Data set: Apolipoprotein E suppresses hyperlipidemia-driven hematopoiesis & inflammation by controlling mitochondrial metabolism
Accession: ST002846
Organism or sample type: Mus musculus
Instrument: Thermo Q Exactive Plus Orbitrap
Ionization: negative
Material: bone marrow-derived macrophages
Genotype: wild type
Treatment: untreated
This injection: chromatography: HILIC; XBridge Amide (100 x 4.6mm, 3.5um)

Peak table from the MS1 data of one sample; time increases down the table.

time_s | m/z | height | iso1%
735 | 302.5341 | 4.7e5 | 25
735 | 628.0602 | 3.9e5 | 22
735 | 114.9365 | 1.3e5 | -
735 | 710.0645 | 9.0e4 | -
735 | 327.0679 | 7.4e4 | -
735 | 644.0351 | 5.7e4 | -
735 | 156.0669 | 4.1e4 | -
736 | 140.9729 | 3.8e5 | -
736 | 154.9967 | 6.8e4 | -
736 | 61.0204 | 5.0e4 | -
738 | 141.0772 | 1.6e5 | -
738 | 174.0041 | 1.2e5 | -
738 | 347.0407 | 1.0e5 | -
738 | 344.0067 | 8.6e4 | -
738 | 85.0048 | 6.1e4 | -
738 | 269.0892 | 4.3e4 | -
738 | 245.0435 | 4.2e4 | -
740 | 141.0626 | 2.9e5 | -
740 | 158.9119 | 1.5e5 | -
740 | 436.1583 | 4.9e4 | -
741 | 134.9759 | 1.7e5 | -
743 | 141.1919 | 5.8e5 | -
743 | 140.9704 | 1.5e5 | -
743 | 176.9977 | 6.9e4 | -
743 | 119.1704 | 5.7e4 | -
743 | 89.1122 | 5.1e4 | -
745 | 178.9729 | 2.8e5 | -
745 | 94.9252 | 2.4e5 | -
745 | 190.9707 | 2.2e5 | -
745 | 192.9677 | 1.4e5 | -
745 | 141.0004 | 1.1e5 | -
745 | 481.1078 | 9.0e4 | -
745 | 98.9720 | 8.9e4 | -
745 | 294.0288 | 6.5e4 | -
745 | 260.9761 | 6.3e4 | -
745 | 155.2028 | 4.9e4 | -
747 | 277.0076 | 7.7e5 | -
747 | 279.0046 | 5.3e5 | 8
747 | 236.9532 | 2.0e5 | -
747 | 319.0085 | 1.5e5 | -
747 | 271.0413 | 8.9e4 | -
747 | 243.0462 | 8.1e4 | -
747 | 124.9996 | 7.4e4 | -
747 | 119.0317 | 7.3e4 | -
747 | 154.9968 | 7.0e4 | -
747 | 201.0520 | 6.8e4 | -
747 | 273.0569 | 6.2e4 | -
747 | 169.8778 | 6.1e4 | -
747 | 354.9851 | 4.8e4 | -
748 | 65.0146 | 1.2e6 | -
748 | 252.9788 | 6.6e5 | -
748 | 334.1264 | 3.4e5 | 19
748 | 125.9003 | 1.6e5 | -
748 | 547.1215 | 1.4e5 | -
748 | 251.9809 | 1.3e5 | -
748 | 219.0624 | 9.4e4 | -
748 | 300.0681 | 9.0e4 | -
748 | 254.9749 | 8.8e4 | -
748 | 717.1300 | 8.1e4 | -
748 | 119.0308 | 8.0e4 | -
748 | 342.0791 | 6.1e4 | -
750 | 61.9883 | 1.2e6 | -
750 | 333.0600 | 4.5e5 | -
750 | 132.9531 | 4.0e5 | -
750 | 635.1261 | 3.0e5 | 23
750 | 275.0361 | 2.5e5 | -
750 | 212.9278 | 1.9e5 | -
750 | 134.9503 | 1.5e5 | -
750 | 141.3628 | 1.3e5 | -
750 | 268.9015 | 1.1e5 | -
750 | 287.9120 | 8.9e4 | -
750 | 176.9497 | 8.6e4 | -
750 | 234.9216 | 8.1e4 | -
750 | 233.9246 | 6.4e4 | -
750 | 163.0615 | 4.1e4 | -
752 | 130.9575 | 1.2e6 | -
752 | 163.0251 | 1.0e6 | -
752 | 115.0038 | 7.7e5 | -
752 | 217.0720 | 7.3e5 | -
752 | 233.0669 | 7.0e5 | -
752 | 273.0384 | 4.3e5 | -
752 | 177.0408 | 3.8e5 | -
752 | 112.0406 | 3.5e5 | -
752 | 245.0670 | 3.1e5 | -
752 | 261.0619 | 3.0e5 | -
752 | 175.0616 | 2.7e5 | -
752 | 145.0147 | 2.4e5 | -
752 | 190.0184 | 2.3e5 | -
752 | 191.0564 | 2.2e5 | -
752 | 282.9486 | 2.1e5 | -
752 | 275.0777 | 1.6e5 | -
752 | 215.0565 | 1.4e5 | -
752 | 308.0992 | 1.3e5 | -
752 | 396.1156 | 1.1e5 | -
752 | 322.0448 | 7.8e4 | -
752 | 99.0451 | 6.9e4 | -
752 | 364.9524 | 6.4e4 | -
752 | 733.0977 | 4.1e4 | -
754 | 200.9455 | 1.1e6 | -
754 | 251.0201 | 7.7e5 | 14
754 | 135.8950 | 3.6e5 | -
754 | 195.9062 | 2.0e5 | -
754 | 158.9394 | 1.8e5 | -
754 | 96.9560 | 1.8e5 | -
754 | 174.9471 | 1.6e5 | -
754 | 137.8921 | 1.5e5 | -
754 | 272.8836 | 1.3e5 | -
754 | 125.0247 | 1.2e5 | -
754 | 298.9225 | 9.8e4 | -
754 | 122.0250 | 9.2e4 | -
754 | 273.0259 | 7.5e4 | -
754 | 176.9010 | 7.3e4 | -
754 | 342.8772 | 7.0e4 | -
754 | 168.9910 | 6.7e4 | -
754 | 290.0887 | 5.3e4 | -
755 | 136.8919 | 1.1e6 | -
755 | 238.8918 | 8.1e5 | -
755 | 270.9256 | 6.4e5 | -
755 | 194.9365 | 4.7e5 | -
755 | 239.0234 | 4.2e5 | -
755 | 154.9190 | 3.4e5 | -
755 | 336.8596 | 3.3e5 | -
755 | 260.8736 | 3.3e5 | -
755 | 143.0717 | 2.7e5 | -
755 | 96.9859 | 2.0e5 | -
755 | 96.9350 | 1.6e5 | -
755 | 358.8413 | 1.3e5 | -
755 | 276.8476 | 1.3e5 | -
755 | 176.9419 | 1.1e5 | -
755 | 168.0433 | 1.1e5 | -
755 | 156.9160 | 1.1e5 | -
755 | 215.0200 | 1.0e5 | -
755 | 118.9421 | 8.0e4 | -
755 | 271.9250 | 7.9e4 | -
755 | 371.0067 | 7.7e4 | -
755 | 225.0040 | 6.7e4 | -
755 | 246.9768 | 6.3e4 | -
755 | 235.0251 | 6.0e4 | -
755 | 254.9496 | 5.1e4 | -
757 | 97.9594 | 6.1e5 | -
757 | 330.8928 | 6.1e5 | 18
757 | 98.9644 | 5.8e5 | -
757 | 195.9272 | 5.5e5 | -
757 | 96.9634 | 5.3e5 | -
757 | 196.9314 | 5.2e5 | -
757 | 232.8837 | 4.1e5 | -
757 | 176.9173 | 3.7e5 | -
757 | 96.9341 | 2.5e5 | -
757 | 96.9952 | 2.3e5 | -
757 | 314.8775 | 2.2e5 | -
757 | 218.9055 | 2.2e5 | -
757 | 180.9593 | 1.8e5 | -
757 | 96.8602 | 1.7e5 | -
757 | 312.8821 | 1.7e5 | -
757 | 132.9004 | 1.6e5 | -
757 | 96.9644 | 1.6e5 | -
757 | 260.9665 | 1.6e5 | -
757 | 294.9621 | 1.5e5 | -
757 | 96.9652 | 1.5e5 | -
757 | 254.8658 | 1.5e5 | -
757 | 96.9497 | 1.4e5 | -
757 | 96.9875 | 9.7e4 | -
757 | 135.0196 | 9.3e4 | -
757 | 79.9573 | 9.3e4 | -
757 | 118.0413 | 8.3e4 | -
757 | 287.9856 | 6.6e4 | -
757 | 270.9393 | 6.5e4 | -
757 | 180.9676 | 4.8e4 | -
759 | 187.0252 | 4.7e5 | -
759 | 194.9370 | 3.8e5 | -
759 | 96.9628 | 3.1e5 | -
759 | 97.0595 | 3.0e5 | -
759 | 348.9035 | 2.9e5 | -
759 | 216.9190 | 2.9e5 | -
759 | 96.9244 | 2.3e5 | -
759 | 96.8614 | 1.8e5 | -
759 | 253.0394 | 1.1e5 | -
759 | 96.9552 | 1.0e5 | -
759 | 317.0190 | 1.0e5 | -
759 | 304.0315 | 9.2e4 | -
759 | 300.0494 | 7.4e4 | -
759 | 276.9320 | 5.3e4 | -
760 | 149.0094 | 1.0e6 | -
760 | 247.0463 | 9.5e5 | -
760 | 307.9965 | 7.9e5 | -
760 | 233.0306 | 5.1e5 | -
760 | 329.9785 | 4.6e5 | -
760 | 288.0061 | 4.4e5 | -
760 | 116.9831 | 3.8e5 | -
760 | 269.0338 | 2.0e5 | -
760 | 243.0147 | 1.6e5 | -
760 | 187.0617 | 1.3e5 | -
760 | 60.9931 | 1.2e5 | -
760 | 255.0185 | 7.3e4 | -
760 | 289.0570 | 6.9e4 | -
760 | 265.0566 | 6.9e4 | -
762 | 129.0196 | 8.1e5 | -
762 | 231.0513 | 7.6e5 | 13
762 | 225.0078 | 5.0e5 | -
762 | 118.9988 | 4.9e5 | -
